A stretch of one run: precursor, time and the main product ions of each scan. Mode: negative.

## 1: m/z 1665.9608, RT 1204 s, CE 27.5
129.3618(438)
131.5698(464)
159.4549(457)
196.2209(487)
197.9081(556)
204.6234(601)
215.1494(645)
494.7702(716)
508.0025(729)
546.6310(675)
866.9362(779)
1191.3096(1000)

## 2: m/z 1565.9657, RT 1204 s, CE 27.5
134.5774(421)
272.2935(675)
331.2487(661)
343.9386(763)
369.9015(856)
457.2681(808)
874.0778(844)
1092.6827(1000)
1553.0839(946)

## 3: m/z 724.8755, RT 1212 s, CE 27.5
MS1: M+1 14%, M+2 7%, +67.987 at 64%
54.4725(302)
58.5068(486)
62.8059(344)
74.3330(359)
81.7988(335)
91.9740(1000)
99.5857(354)
100.5091(340)
119.0049(416)
129.6735(389)
217.1272(410)

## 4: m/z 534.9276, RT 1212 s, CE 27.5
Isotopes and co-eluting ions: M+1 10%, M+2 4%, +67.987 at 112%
63.0635(542)
91.9738(1000)
172.1250(620)
206.1446(585)
335.0497(573)

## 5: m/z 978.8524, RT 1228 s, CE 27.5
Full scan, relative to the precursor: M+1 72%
90.8690(313)
91.9723(591)
91.9781(641)
112.9873(357)
138.1021(306)
216.1113(318)
303.2325(1000)
375.1708(335)

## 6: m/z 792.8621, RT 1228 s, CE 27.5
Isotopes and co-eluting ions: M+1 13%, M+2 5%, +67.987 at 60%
91.9725(850)
112.9870(756)
180.9740(408)
248.9601(1000)
316.9476(548)

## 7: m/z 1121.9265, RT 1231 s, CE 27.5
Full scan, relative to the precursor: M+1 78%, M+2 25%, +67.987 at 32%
86.0618(96)
91.9741(193)
104.0677(106)
168.0447(371)
191.1447(119)
281.2491(743)
283.2621(177)
294.9095(108)
450.9002(123)
763.6089(134)
779.6422(1000)
847.5163(126)
1040.4327(143)
1061.8967(368)

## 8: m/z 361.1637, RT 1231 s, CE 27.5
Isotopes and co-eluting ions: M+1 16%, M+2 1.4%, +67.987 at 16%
71.0138(86)
91.9713(93)
91.9772(140)
220.1474(91)
221.1547(774)
236.1060(1000)
293.1754(296)

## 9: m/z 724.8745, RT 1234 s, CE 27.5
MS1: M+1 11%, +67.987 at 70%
65.9668(232)
76.0432(292)
91.9737(1000)
91.9790(389)
112.9871(529)
248.9599(500)
319.7711(302)
327.1476(328)
479.1041(363)
495.9838(317)

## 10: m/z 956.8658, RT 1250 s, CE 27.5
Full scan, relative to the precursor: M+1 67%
91.9727(811)
91.9787(576)
140.1220(234)
225.2256(272)
281.2487(1000)
310.2970(268)
693.0676(260)
772.3377(293)

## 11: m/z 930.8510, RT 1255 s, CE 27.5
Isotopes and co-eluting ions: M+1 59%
91.9741(1000)
140.9372(208)
175.1083(189)
194.8902(206)
255.2328(324)
489.6524(206)
649.3448(226)

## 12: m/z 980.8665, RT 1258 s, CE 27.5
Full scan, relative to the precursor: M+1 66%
73.9848(298)
87.8981(312)
91.9768(1000)
101.1364(328)
179.0760(385)
193.9571(355)
278.1871(342)
303.2338(410)
319.8955(347)
353.9256(354)
387.7033(395)
408.2175(403)
615.6956(398)
938.1158(433)

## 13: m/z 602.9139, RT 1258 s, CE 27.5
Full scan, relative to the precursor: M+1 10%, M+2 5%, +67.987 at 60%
52.0654(324)
91.9775(1000)
112.9867(455)
127.1091(394)
179.0645(498)
182.1701(497)
202.8907(437)
271.9062(465)
304.8571(443)
385.0584(423)

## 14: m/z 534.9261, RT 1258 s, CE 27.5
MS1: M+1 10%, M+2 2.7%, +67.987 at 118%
52.0293(309)
91.9743(1000)
104.8697(413)
126.9199(330)
133.0042(335)
254.0930(425)

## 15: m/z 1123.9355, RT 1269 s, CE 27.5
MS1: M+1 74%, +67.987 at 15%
91.9726(642)
91.9788(386)
168.0442(430)
281.2497(341)
283.2651(474)
300.0576(177)
724.6483(228)
779.6582(1000)
781.6580(430)
999.4010(194)
1063.9136(701)

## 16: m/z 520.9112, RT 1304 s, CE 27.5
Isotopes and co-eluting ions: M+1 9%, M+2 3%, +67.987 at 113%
57.0044(341)
91.9726(716)
91.9777(932)
112.9875(1000)
167.0296(490)
242.9925(504)
308.1288(547)
451.4226(521)
453.1023(460)

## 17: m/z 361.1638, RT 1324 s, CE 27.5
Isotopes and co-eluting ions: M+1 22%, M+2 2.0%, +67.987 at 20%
53.9481(61)
71.0140(81)
71.0180(67)
91.9735(105)
123.8526(67)
188.1156(65)
209.7709(67)
220.1483(92)
221.1553(851)
236.1062(1000)
282.1683(82)
293.1761(252)
328.8992(82)
361.1681(99)

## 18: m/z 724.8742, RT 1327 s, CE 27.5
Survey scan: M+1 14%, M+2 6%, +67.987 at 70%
58.8896(226)
91.9750(1000)
112.9875(819)
180.9754(432)
248.9608(467)
377.9068(256)
440.1194(317)
681.1921(310)

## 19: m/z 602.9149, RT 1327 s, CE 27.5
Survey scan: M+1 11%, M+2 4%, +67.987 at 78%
50.0087(236)
53.9403(202)
57.0652(260)
91.9732(1000)
112.9870(606)
282.1033(327)
361.9516(360)
563.3071(345)

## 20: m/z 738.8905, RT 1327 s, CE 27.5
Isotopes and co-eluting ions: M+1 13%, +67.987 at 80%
71.9709(294)
84.9814(334)
91.9726(1000)
124.0832(335)
157.8884(316)
232.8634(346)
551.1850(455)

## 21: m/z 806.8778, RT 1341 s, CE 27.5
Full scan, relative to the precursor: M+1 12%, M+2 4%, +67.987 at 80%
91.9735(1000)
112.9870(646)
182.8339(287)
185.0600(280)
236.9893(274)
248.9609(744)
484.7164(326)
580.6999(305)
747.1867(315)

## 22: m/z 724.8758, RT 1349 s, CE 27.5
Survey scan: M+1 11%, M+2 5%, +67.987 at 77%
69.0544(275)
91.9719(706)
91.9772(1000)
112.9872(596)
210.0961(318)
248.9607(353)
301.9800(343)
393.7690(393)
542.5549(358)

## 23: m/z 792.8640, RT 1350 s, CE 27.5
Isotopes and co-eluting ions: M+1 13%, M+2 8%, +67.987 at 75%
91.9725(458)
91.9773(1000)
112.9867(483)
182.9952(449)
248.9613(685)
293.1216(415)
505.0967(409)
538.3391(395)
628.3098(474)
681.3953(414)

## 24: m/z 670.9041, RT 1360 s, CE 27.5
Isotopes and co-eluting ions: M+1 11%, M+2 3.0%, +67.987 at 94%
50.9996(281)
90.9879(384)
91.9734(1000)
91.9786(551)
97.9412(423)
290.2257(380)
346.9203(403)
377.2659(418)
439.2167(425)
457.2376(429)
532.8135(417)

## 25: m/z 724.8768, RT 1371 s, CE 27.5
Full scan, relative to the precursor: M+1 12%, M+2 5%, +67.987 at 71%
59.0912(264)
65.0794(311)
87.0146(317)
91.9733(1000)
112.9870(732)
125.8327(320)
204.8118(320)
248.9617(732)
393.2433(319)
482.1529(393)
568.9612(429)
633.8222(402)

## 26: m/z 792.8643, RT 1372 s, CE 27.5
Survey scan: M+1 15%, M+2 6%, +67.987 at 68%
79.9644(291)
80.9630(338)
91.9734(1000)
91.9786(535)
112.9872(749)
117.0050(288)
180.9738(409)
239.9514(314)
248.9615(743)
428.1833(368)

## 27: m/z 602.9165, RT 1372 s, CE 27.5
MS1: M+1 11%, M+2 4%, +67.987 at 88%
91.9713(838)
91.9774(1000)
112.9873(504)
123.1171(433)
159.1722(462)
176.7883(499)
221.1038(470)
320.2042(653)
332.1316(464)
586.1104(573)

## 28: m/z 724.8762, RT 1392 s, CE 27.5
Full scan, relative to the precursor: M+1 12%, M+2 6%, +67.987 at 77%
80.9750(255)
91.9762(1000)
112.9873(613)
132.9695(274)
146.9096(289)
248.9607(450)
277.8935(318)

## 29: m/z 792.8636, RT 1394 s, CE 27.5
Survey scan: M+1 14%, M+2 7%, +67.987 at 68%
69.9937(298)
80.9693(276)
91.9755(1000)
112.9871(566)
114.1448(298)
172.0659(292)
180.9737(359)
238.9992(344)
248.9616(379)
316.9471(352)
357.3401(329)
547.1630(327)
561.4116(339)
643.4129(372)

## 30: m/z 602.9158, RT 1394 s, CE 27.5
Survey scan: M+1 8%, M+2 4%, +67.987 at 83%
51.9213(224)
61.0941(256)
91.9754(1000)
106.8620(303)
112.9870(364)
157.0524(283)
162.2037(314)
228.2824(277)
355.9689(298)
398.9026(278)
426.3885(318)
523.1441(315)

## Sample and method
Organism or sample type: Mus musculus
Instrument: Thermo Q Exactive Orbitrap
Medium: linoleic acid-enriched diet
Treatment: vehicle
Material: blood plasma
Sample: sample source: Plasma
Dataset: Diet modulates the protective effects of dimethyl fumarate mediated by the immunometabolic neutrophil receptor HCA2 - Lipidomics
